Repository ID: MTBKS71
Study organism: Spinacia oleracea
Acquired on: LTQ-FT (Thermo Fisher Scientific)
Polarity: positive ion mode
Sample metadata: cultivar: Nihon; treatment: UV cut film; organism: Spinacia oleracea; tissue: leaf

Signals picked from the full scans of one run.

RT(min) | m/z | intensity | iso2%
21.54 | 502.622 | 9.9e3 | -
21.54 | 318.125 | 9.8e3 | -
21.57 | 691.105 | 1.8e4 | -
21.57 | 460.739 | 1.0e4 | -
21.57 | 266.233 | 8.8e3 | -
21.60 | 765.225 | 2.6e4 | -
21.60 | 655.199 | 1.4e4 | -
21.60 | 614.282 | 1.1e4 | -
21.64 | 599.198 | 2.3e4 | -
21.64 | 552.889 | 1.6e4 | -
21.64 | 789.835 | 1.5e4 | -
21.64 | 394.926 | 1.2e4 | -
21.64 | 425.302 | 1.2e4 | -
21.64 | 921.468 | 1.0e4 | -
21.64 | 368.597 | 9.1e3 | -
21.67 | 803.205 | 1.5e4 | -
21.67 | 311.758 | 9.3e3 | -
21.70 | 502.607 | 1.3e4 | -
21.70 | 855.331 | 9.8e3 | -
21.74 | 1009.287 | 1.1e4 | -
21.77 | 507.172 | 2.8e4 | -
21.77 | 1133.459 | 2.4e4 | -
21.77 | 1123.682 | 1.5e4 | -
21.77 | 541.282 | 1.1e4 | -
21.77 | 551.855 | 8.7e3 | -
21.77 | 591.172 | 8.4e3 | -
21.81 | 641.172 | 2.4e4 | -
21.81 | 785.252 | 1.8e4 | -
21.81 | 1072.503 | 9.2e3 | -
21.81 | 610.213 | 8.2e3 | -
21.81 | 249.206 | 8.1e3 | -
21.84 | 840.258 | 2.2e4 | -
21.87 | 394.901 | 1.1e4 | -
21.87 | 378.030 | 8.5e3 | -
21.94 | 321.762 | 3.1e4 | -
21.94 | 691.080 | 3.1e4 | -
21.94 | 321.758 | 3.0e4 | -
21.94 | 614.297 | 3.0e4 | -
21.94 | 482.640 | 2.4e4 | -
21.94 | 552.868 | 2.3e4 | -
21.94 | 223.731 | 2.0e4 | -
21.94 | 833.217 | 2.0e4 | -
21.94 | 321.752 | 1.6e4 | -
21.94 | 966.180 | 1.2e4 | -
21.94 | 308.001 | 1.2e4 | -
21.94 | 439.293 | 9.2e3 | -
21.94 | 378.030 | 8.6e3 | -
21.97 | 425.283 | 1.6e4 | -
21.97 | 872.286 | 1.4e4 | -
21.97 | 965.286 | 1.0e4 | -
21.97 | 345.543 | 9.4e3 | -
22.00 | 336.093 | 3.1e4 | -
22.00 | 1137.228 | 2.9e4 | -
22.00 | 1136.976 | 2.8e4 | -
22.00 | 614.315 | 2.8e4 | -
22.00 | 789.830 | 2.3e4 | -
22.00 | 552.884 | 2.2e4 | -
22.00 | 921.460 | 1.7e4 | -
22.00 | 1146.009 | 1.7e4 | -
22.00 | 502.621 | 1.5e4 | -
22.00 | 347.077 | 1.5e4 | -
22.00 | 394.922 | 1.5e4 | -
22.00 | 1279.462 | 1.4e4 | -
22.00 | 394.917 | 1.2e4 | -
22.00 | 368.590 | 9.2e3 | -
22.03 | 691.088 | 2.6e4 | -
22.03 | 394.912 | 2.1e4 | -
22.03 | 552.874 | 2.0e4 | -
22.03 | 921.433 | 1.8e4 | -
22.03 | 1382.127 | 1.6e4 | -
22.03 | 1105.712 | 1.6e4 | -
22.03 | 368.582 | 1.2e4 | -
22.03 | 309.998 | 1.2e4 | -
22.03 | 425.298 | 1.2e4 | -
22.06 | 943.323 | 3.1e4 | -
22.06 | 425.093 | 2.5e4 | -
22.06 | 789.808 | 2.3e4 | -
22.06 | 1120.735 | 2.1e4 | -
22.06 | 610.273 | 1.9e4 | -
22.06 | 1257.513 | 1.9e4 | -
22.06 | 460.727 | 1.8e4 | -
22.06 | 425.287 | 1.8e4 | -
22.06 | 269.139 | 1.4e4 | -
22.06 | 1135.536 | 1.2e4 | -
22.09 | 1029.100 | 2.6e4 | -
22.09 | 324.617 | 2.1e4 | -
22.09 | 691.059 | 1.5e4 | -
22.09 | 614.276 | 1.4e4 | -
22.09 | 614.265 | 1.1e4 | -
22.09 | 552.847 | 9.9e3 | -
22.09 | 671.218 | 9.1e3 | -
22.13 | 614.286 | 2.7e4 | -
22.13 | 552.856 | 2.1e4 | -
22.13 | 394.903 | 1.7e4 | -
22.13 | 460.720 | 1.5e4 | -
22.16 | 541.281 | 1.2e4 | -
22.19 | 350.117 | 2.4e4 | -
22.19 | 394.908 | 1.9e4 | -
22.19 | 610.213 | 1.3e4 | -
22.19 | 308.001 | 9.2e3 | -
